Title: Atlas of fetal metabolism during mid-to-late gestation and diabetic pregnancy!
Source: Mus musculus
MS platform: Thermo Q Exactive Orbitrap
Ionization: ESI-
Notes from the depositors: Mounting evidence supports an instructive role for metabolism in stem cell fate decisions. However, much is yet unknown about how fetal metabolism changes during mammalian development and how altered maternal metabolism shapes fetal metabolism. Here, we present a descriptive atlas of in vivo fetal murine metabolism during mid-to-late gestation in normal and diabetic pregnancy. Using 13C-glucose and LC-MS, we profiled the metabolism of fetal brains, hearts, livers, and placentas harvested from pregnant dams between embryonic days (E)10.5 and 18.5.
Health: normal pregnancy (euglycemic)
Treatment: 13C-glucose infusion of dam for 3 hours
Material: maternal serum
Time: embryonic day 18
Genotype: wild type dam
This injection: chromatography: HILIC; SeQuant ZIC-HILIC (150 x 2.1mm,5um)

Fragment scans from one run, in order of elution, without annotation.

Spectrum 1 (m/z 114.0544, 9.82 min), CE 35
[59.0124;7, 68.9942;12, 71.0123;100, 71.0487;14, 79.9556;13, 83.9757;6, 90.0229;7, 102.9938;7, 114.0544;68]

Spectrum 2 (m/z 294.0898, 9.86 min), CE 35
[88.0388;100, 89.0422;40, 157.0967;37, 158.1006;80, 159.1125;46, 160.1046;23, 160.1158;99, 161.1173;24, 162.1202;47, 202.0906;26, 204.0930;25, 218.0739;24, 276.0794;68, 294.0900;52]

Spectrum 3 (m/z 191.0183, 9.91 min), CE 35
[57.0330;3, 85.0280;27, 86.0312;2, 87.0072;51, 88.0105;4, 111.0072;100, 112.0105;11, 129.0174;8, 191.0183;6]

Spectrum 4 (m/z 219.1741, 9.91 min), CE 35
[219.0958;1, 219.1743;100, 219.2110;1, 219.2639;1]

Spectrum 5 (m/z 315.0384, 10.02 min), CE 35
[172.0179;1, 173.9964;2, 199.0290;9, 211.0305;1, 227.0605;8, 229.0396;4, 243.0185;1, 243.0651;2, 257.0360;1, 269.0441;3, 271.0505;49, 289.0611;17, 315.0402;100]

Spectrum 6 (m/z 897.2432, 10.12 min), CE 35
[154.0470;7, 207.0739;3, 223.0686;5, 225.0845;33, 237.0483;3, 269.0746;14, 295.0455;2, 313.0645;100]

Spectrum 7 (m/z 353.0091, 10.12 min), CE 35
[114.9502;3, 115.0021;4, 175.0234;4, 183.9721;3, 211.9667;7, 221.0403;2, 237.0347;13, 263.0001;3, 264.9998;3, 265.0298;100, 283.0413;3, 309.0197;30, 353.0084;4]

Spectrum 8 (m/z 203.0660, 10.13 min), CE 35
[61.9991;3, 62.0079;3, 66.9833;3, 88.0391;15, 115.0861;100, 141.0652;9, 159.0758;50, 159.1115;20, 185.0566;7, 203.0667;10]

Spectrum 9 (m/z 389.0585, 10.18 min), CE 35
[88.0388;4, 96.9585;100, 157.0966;3, 159.1123;9, 201.0866;4, 247.0923;2, 273.0718;7, 291.0824;11]

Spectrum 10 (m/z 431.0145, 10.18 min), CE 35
[94.9791;5, 132.0894;3, 138.9692;12, 139.0056;3, 173.9848;100, 231.0426;14, 245.0593;6, 257.1529;3, 261.0182;7, 261.0548;9, 271.0391;7, 275.0331;50, 289.0480;13, 333.0388;22]

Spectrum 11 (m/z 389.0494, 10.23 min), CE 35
[96.9585;100, 159.1123;3, 273.0722;2, 291.0822;3]

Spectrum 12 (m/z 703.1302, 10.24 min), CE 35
[88.0391;4, 96.9585;16, 114.0547;3, 154.0474;5, 157.0970;4, 159.1124;19, 201.0864;7, 203.1030;4, 225.0844;22, 247.0923;7, 269.0750;11, 273.0718;31, 291.0824;100, 313.0646;77]
